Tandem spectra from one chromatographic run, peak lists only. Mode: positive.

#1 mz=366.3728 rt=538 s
98.0717:244 109.1041:517 124.1205:187 131.0835:201 157.1067:467 163.1481:201 185.1216:122 187.1084:151 197.1346:101 199.1439:277 211.1320:273 235.1296:119 239.1810:140 242.1440:137 253.1873:144 280.3026:140 297.2625:75 303.0274:201 349.3589:144 366.3676:999

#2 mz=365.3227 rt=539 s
98.1046:208 160.1201:110 177.1637:163 187.1426:154 195.1300:96 197.1327:138 205.0793:124 210.1354:152 225.1572:112 240.0951:110 268.2738:128 287.1569:54 310.3096:128 323.2706:86 347.3017:140 350.3459:93 363.2571:121 365.3179:999

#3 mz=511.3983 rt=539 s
95.0868:62 142.9420:152 163.0727:74 168.0798:61 178.9624:62 196.1025:82 197.0759:105 207.1000:62 231.2095:82 235.0579:105 236.2368:133 270.9048:57 283.2596:68 363.1766:60 369.2905:286 370.2973:103 411.3074:999 412.3153:321 414.3240:61 493.4005:203 509.4091:94 511.3945:453

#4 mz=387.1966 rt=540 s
109.9819:118 121.0956:298 133.0843:256 141.1469:248 198.0840:222 224.1270:298 328.1908:302 329.1449:164 342.2015:139 362.1804:172 385.1718:311 385.2305:206 385.2827:365 385.3842:71 387.1986:999

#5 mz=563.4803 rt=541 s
87.0421:243 97.0650:192 99.1184:204 136.1064:239 182.1240:204 229.2033:231 233.1710:490 250.0975:255 255.2826:235 282.2828:533 309.3268:396 310.3166:999 313.3063:658 314.2149:223 314.3105:368 324.3026:251 353.1421:192 527.3387:204 560.5099:274 561.3208:235 561.4143:733 563.4803:396

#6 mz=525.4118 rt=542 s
85.0312:25 97.0650:38 101.0540:25 111.0640:31 117.0853:28 175.1063:26 203.1297:25 236.2410:61 270.2714:25 272.2567:49 299.2705:27 300.3034:25 309.2176:23 392.1211:26 398.0617:23 490.4559:24 508.4771:85 509.4702:60 510.4662:29 511.4953:23 523.4031:45 525.4147:999

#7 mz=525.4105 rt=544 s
97.1010:443 98.9829:359 209.1400:457 227.0477:253 231.0838:338 236.2393:999 240.2260:253 254.2400:274 258.2397:302 264.2643:591 303.1167:274 329.2091:267 377.2309:309 416.2028:429 429.2311:302 447.4120:450 480.4235:338 488.4646:338 490.4631:169 508.4761:366 509.4832:527 523.4099:162

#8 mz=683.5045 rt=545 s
97.1059:57 117.0916:140 141.0473:53 175.1373:155 213.0712:123 233.1731:76 280.2249:53 368.2880:59 394.2573:69 473.3446:522 474.3437:143 515.3574:999 516.3560:285 517.3472:91 597.4310:106 597.9570:149 598.9689:63 599.9546:95 603.4666:55 651.4787:83 652.4790:55 683.5072:728

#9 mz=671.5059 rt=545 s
117.0901:110 118.0947:51 124.0870:51 131.1102:45 149.0954:43 175.1353:67 177.1134:50 233.1795:67 240.2467:52 241.1354:45 250.1778:48 270.9353:59 273.1543:53 285.0061:87 293.2210:41 307.2675:47 353.2292:45 356.0667:41 617.5375:47 651.5195:47 669.3531:65 671.5062:999

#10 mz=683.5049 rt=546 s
85.1018:102 99.0805:115 115.0775:229 117.0912:501 123.0842:122 157.1224:230 173.1485:112 175.1303:340 180.1148:106 233.1827:103 291.2238:110 292.2197:192 301.1180:112 315.9637:107 355.0843:115 429.4106:100 473.3489:287 474.3528:173 515.3581:999 597.9426:137 681.5385:139 683.4991:810

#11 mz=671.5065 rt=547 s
87.0405:165 117.0906:607 174.1350:141 175.1335:373 197.1135:157 227.1275:176 233.1729:181 241.1049:136 257.2483:144 259.1692:248 299.0581:155 309.1782:221 320.1760:179 355.0485:141 367.2367:258 371.0948:144 373.2549:149 386.2172:141 413.2079:229 421.3712:149 669.4862:176 671.5013:999

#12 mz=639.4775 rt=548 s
100.1139:65 115.0726:60 117.0918:73 167.1806:50 225.1789:51 227.1279:56 257.1005:42 270.1970:76 279.2338:61 307.1907:45 339.2533:51 351.2522:43 407.3279:46 414.2863:48 429.3175:278 430.3132:64 447.2488:43 471.3300:999 472.3321:238 473.3186:56 637.4877:55 639.4766:828

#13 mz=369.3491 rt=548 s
109.1038:442 118.0930:999 135.1200:513 147.1138:513 159.1202:451 189.1576:389 193.1839:566 197.1591:548 241.1983:345 251.1725:592 260.2689:415 266.1013:513 279.1100:522 285.0053:424 297.1798:469 303.0154:398 305.0222:557 349.2722:415 353.2422:752 355.0752:460 367.2449:539 367.3324:380

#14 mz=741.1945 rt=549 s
117.0902:155 118.0953:121 159.1392:147 167.0560:279 175.1399:279 177.1124:115 185.1500:117 239.1037:117 281.0491:150 297.1118:135 299.0590:999 300.0610:158 301.0641:135 349.2617:180 355.0655:274 359.0310:183 416.0296:118 429.0915:315 430.1017:138 503.1116:469 504.1093:224 505.0992:343

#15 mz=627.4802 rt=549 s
85.1047:38 117.0898:100 170.1223:68 171.1400:88 180.1561:61 188.1299:35 219.1303:43 237.1164:49 263.1894:41 273.2094:34 295.2249:37 301.2219:45 305.2548:33 319.1494:34 325.0433:33 327.2448:53 328.1080:38 373.2399:35 404.3324:37 420.3837:45 624.4783:36 627.4813:999

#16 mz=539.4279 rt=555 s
87.0467:48 171.1125:33 233.1763:49 234.1216:50 254.8333:41 258.2502:35 265.1912:43 271.1091:34 271.2769:15 282.2815:31 307.2595:33 345.8870:32 477.3043:46 501.2798:32 536.4321:20 537.3494:28 537.4236:24 537.5134:55 539.4280:999

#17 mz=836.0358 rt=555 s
85.0651:199 101.0979:289 117.0881:341 175.1338:442 177.1188:182 181.1187:266 233.1781:173 309.1966:185 315.0597:188 323.2090:214 331.2074:170 393.2012:234 411.9589:191 506.3473:228 545.3976:211 563.9606:254 576.4175:185 793.5574:202 799.4974:208 807.9964:765 831.6259:196 836.0378:999

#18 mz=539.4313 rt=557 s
177.1128:76 181.0835:90 185.1476:48 207.0225:66 227.0491:59 233.1824:61 248.1699:72 250.2511:195 253.0764:55 255.2507:42 261.1836:66 282.2711:57 283.2792:99 298.2200:56 310.3227:40 372.0979:61 378.2582:40 519.5153:38 522.4781:158 523.4878:61 537.5442:83 539.4271:999

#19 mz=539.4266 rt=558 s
99.0439:281 123.0822:265 124.0802:251 139.1140:182 145.0968:258 179.1152:301 227.1687:175 236.2274:218 238.2487:341 250.2533:999 251.2639:215 257.2445:261 265.1316:175 281.3045:212 282.2839:192 300.0635:192 421.2445:248 504.4699:202 522.5001:195 536.4505:212 537.5350:235 539.4259:661

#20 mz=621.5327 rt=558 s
113.1303:306 117.0911:441 141.1657:587 155.1803:306 197.2283:364 199.1725:398 213.9021:407 245.1341:301 255.2668:592 272.1991:412 282.2383:325 313.3112:960 320.2462:335 331.9553:359 350.1742:330 350.9799:340 391.9836:320 413.9901:466 475.9796:887 540.0078:567 619.3618:388 621.5367:999

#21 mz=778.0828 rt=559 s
99.0790:44 115.0775:43 117.0936:38 162.1052:35 173.1177:42 233.1774:74 245.9319:51 246.9226:54 317.9427:88 327.9852:39 357.9612:36 425.3159:35 429.9515:80 469.9533:33 470.9519:42 514.9545:33 561.9702:83 693.9943:999 694.9973:136 736.0340:152 737.0232:49 778.0894:225

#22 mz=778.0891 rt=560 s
175.9858:47 218.1493:44 221.1469:35 223.9426:39 233.1822:46 246.9162:36 255.9480:38 297.9283:43 317.9376:41 349.2567:53 355.2240:37 368.9807:39 429.9495:70 449.9594:45 481.0105:36 541.9703:75 561.9681:68 693.9933:999 694.9971:141 736.0399:213 737.0475:66 778.0935:431

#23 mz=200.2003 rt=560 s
99.0488:308 158.0010:184 176.9874:113 200.1983:999

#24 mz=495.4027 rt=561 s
125.0917:110 131.0727:244 241.2265:116 265.2715:170 271.2284:116 273.7906:134 285.2424:107 291.1577:137 347.2967:83 356.8162:77 424.7976:98 426.8222:77 458.2502:62 476.4099:89 479.3446:107 489.8036:300 493.2262:190 493.3035:51 495.4049:999

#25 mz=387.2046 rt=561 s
113.0577:302 121.0989:361 205.1821:138 225.0416:460 329.0094:197 340.3308:210 341.1886:269 369.1807:322 385.2906:999

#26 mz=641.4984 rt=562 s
99.1202:75 109.0645:77 110.0682:66 115.0777:108 123.0778:62 125.0594:74 157.1195:73 165.1619:50 171.0130:56 175.1339:177 179.1043:83 213.1134:63 237.1093:49 269.1784:71 307.2038:49 309.2317:48 341.2709:71 447.3428:54 485.3168:61 609.4889:73 638.0725:71 641.4902:999

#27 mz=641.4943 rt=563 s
87.0458:157 117.0884:107 133.0715:134 135.1139:131 164.0823:122 171.1069:112 233.1719:219 237.1872:157 239.1412:114 247.1699:136 280.2230:145 283.1736:100 296.1984:119 321.2338:102 329.1569:165 484.3888:93 559.4614:117 581.2798:105 597.2496:122 621.5526:107 639.3102:93 641.4891:999

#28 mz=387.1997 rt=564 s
97.0637:155 113.0929:115 137.1046:208 241.1643:124 255.1310:186 283.1614:183 327.2249:301 344.0279:48 385.1687:65 385.2166:205 385.2851:163 385.3386:231 387.1980:999

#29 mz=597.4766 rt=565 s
87.0487:82 171.1397:44 175.1330:63 193.0780:43 225.0664:50 240.9402:51 269.2510:52 307.2666:60 309.1115:45 310.3154:73 337.2708:59 374.0837:47 380.3137:39 421.3915:41 422.2507:44 429.3229:48 432.3769:70 538.4528:43 551.5013:39 578.4928:51 594.4702:51 597.4718:999

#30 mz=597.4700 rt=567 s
87.0475:634 95.0858:731 101.0577:768 157.1193:560 159.0994:560 163.0822:682 220.2144:573 223.0694:682 234.1792:634 241.2116:560 244.0382:609 267.0088:999 297.0790:487 298.0898:463 299.0705:524 363.1727:512 386.1857:524 425.3219:609 517.3695:682 523.4213:475 567.9178:658 595.4724:731

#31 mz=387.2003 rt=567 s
223.0622:211 231.2101:139 297.0879:243 311.1503:170 327.0935:260 339.3406:251 341.1829:130 341.2069:214 343.1284:136 385.3477:107 387.2019:999

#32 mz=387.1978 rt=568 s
97.0622:197 148.1187:148 151.0816:235 154.1017:157 216.0605:125 253.1466:99 259.1521:142 297.1065:142 299.0508:87 299.1447:99 327.1522:73 340.3341:81 341.1927:238 385.2999:160 387.1951:999

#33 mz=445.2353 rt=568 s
116.1041:180 183.0650:177 183.1351:168 244.0257:133 248.9954:101 250.9006:113 302.0910:107 313.2721:75 387.1819:182 429.2021:133 443.3361:333 445.2360:999

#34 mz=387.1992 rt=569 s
97.0631:111 123.1175:115 142.0768:54 250.1805:105 303.1190:109 311.2209:71 327.0168:99 327.2131:99 373.0756:52 385.1965:73 385.2877:182 387.2000:999

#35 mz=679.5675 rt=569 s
95.0892:329 115.0799:287 117.0930:442 173.1526:265 175.1356:999 176.1351:274 199.1661:333 227.1972:630 228.2064:470 233.1719:255 241.9012:246 255.2651:639 310.3056:292 313.3079:725 342.3391:306 377.2076:242 497.3239:260 524.3644:297 597.9403:931 616.4473:338 639.9990:360 677.3991:803

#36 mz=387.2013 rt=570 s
193.1227:201 284.1756:140 287.1362:152 307.2174:91 341.1833:129 353.2408:323 361.1172:129 368.0993:140 385.2175:84 385.2726:414 387.1986:999

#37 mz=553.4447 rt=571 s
109.1049:120 133.0884:195 142.9376:189 143.1088:202 148.0842:112 152.1108:107 171.1140:192 183.1782:149 264.2694:274 281.0513:93 283.1689:139 310.3130:186 343.2128:115 451.2737:99 451.3376:155 466.3712:72 478.3777:109 489.7623:64 536.4998:67 551.4916:104 551.6174:117 553.4393:999

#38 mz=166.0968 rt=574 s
79.0592:644 120.0813:999

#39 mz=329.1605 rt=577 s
113.0627:999 224.1407:849 232.8542:733 246.1285:932 251.1930:616 311.1472:899

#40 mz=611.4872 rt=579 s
96.0858:29 117.0937:46 119.0833:42 133.0795:38 141.1615:26 160.1237:48 174.1317:45 193.1268:47 215.1775:34 225.1640:49 295.1214:34 305.3159:52 310.3139:25 318.2796:38 339.2823:34 481.3235:29 483.9387:24 569.4196:33 609.3529:42 609.3873:37 609.4993:27 611.4846:999

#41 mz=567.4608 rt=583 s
99.0809:147 115.1182:138 124.0908:160 163.1096:99 206.0204:97 251.1243:59 270.2616:110 277.1025:122 281.2922:259 282.2970:101 283.2856:90 288.1927:65 309.3319:72 310.3111:280 327.3344:90 509.3621:95 549.4823:106 564.4124:90 564.5000:70 565.5051:97 565.5729:140 567.4627:999

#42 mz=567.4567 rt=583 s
95.0499:55 124.0871:83 139.1418:61 178.0598:31 189.1380:45 281.3144:64 282.2873:96 283.2790:30 299.2993:58 309.3451:54 310.3163:168 313.2708:43 319.1770:32 371.2493:53 431.0087:25 516.1177:35 539.4377:33 554.4269:32 561.3943:50 564.5036:36 565.6069:38 567.4572:999

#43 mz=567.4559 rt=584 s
123.0871:121 153.0959:84 197.0702:65 227.2072:109 281.3037:145 282.2749:287 283.3000:171 284.2734:99 299.3162:82 302.9456:116 309.3188:99 310.3089:227 311.3156:106 315.8428:51 327.3341:212 501.5055:118 507.2516:104 509.3755:128 564.5877:82 565.4952:87 565.5556:130 567.4576:999

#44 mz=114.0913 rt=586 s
81.6099:98 114.0902:999

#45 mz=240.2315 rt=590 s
239.0883:290 239.1286:294 240.2337:999

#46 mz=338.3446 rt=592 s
93.0685:415 135.1178:453 197.0432:440 227.2204:289 244.0365:346 279.1804:459 303.2614:239 311.1815:503 321.3106:383 336.2228:459 338.3461:999

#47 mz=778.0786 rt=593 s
173.1561:145 175.1290:122 226.0048:80 233.1757:76 234.1795:92 249.0670:87 256.9656:84 267.2313:83 297.9290:86 307.2254:97 315.1944:90 317.9322:102 317.9654:81 338.9323:79 429.9544:141 449.9624:84 541.9445:117 543.9562:87 561.9781:118 693.9886:999 695.0125:93 736.0433:257

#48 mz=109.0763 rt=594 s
80.9391:184 109.0754:999

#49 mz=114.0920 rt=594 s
95.0608:146 96.0808:112 114.0927:999

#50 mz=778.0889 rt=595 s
175.1345:87 176.1410:147 230.9240:79 235.9780:95 245.9368:88 321.0576:85 339.0237:94 348.9877:90 357.9418:95 373.1859:102 382.9233:102 427.9756:102 429.9515:124 449.9637:94 561.9963:79 562.9852:81 630.3659:81 693.9871:999 694.9974:244 736.0420:462 737.0381:95 778.0927:475

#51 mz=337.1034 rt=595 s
93.0688:125 212.2063:139 213.1079:97 254.8688:112 255.0688:112 289.1830:92 295.1191:94 307.2074:149 319.1566:125 321.2850:112 335.1823:58 335.2081:71 335.2705:76 337.1023:999

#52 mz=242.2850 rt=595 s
183.0960:204 242.2825:999

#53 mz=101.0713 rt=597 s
91.5080:88 101.0710:999

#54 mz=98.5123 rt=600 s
87.0062:284 90.9468:999 96.0166:102 97.0098:969

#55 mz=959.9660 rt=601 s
178.9823:21 250.9155:19 267.1613:16 273.8530:19 369.1183:14 374.9969:12 376.8745:20 436.9451:16 449.1456:12 457.1187:16 489.9338:14 558.6255:12 600.4072:16 601.9398:21 677.9818:28 689.4156:18 769.9954:14 862.9551:16 921.9910:13 924.0075:20 957.9751:17 959.9678:999

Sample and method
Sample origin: Homo sapiens
Instrument: maXis
Study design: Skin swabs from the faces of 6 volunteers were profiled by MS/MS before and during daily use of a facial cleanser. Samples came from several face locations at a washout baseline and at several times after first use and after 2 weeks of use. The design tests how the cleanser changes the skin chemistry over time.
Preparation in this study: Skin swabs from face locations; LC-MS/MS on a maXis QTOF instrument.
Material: facial skin swab
Treatment: Colgate facial cleanser
Time: day 14, 88 hours after use
Data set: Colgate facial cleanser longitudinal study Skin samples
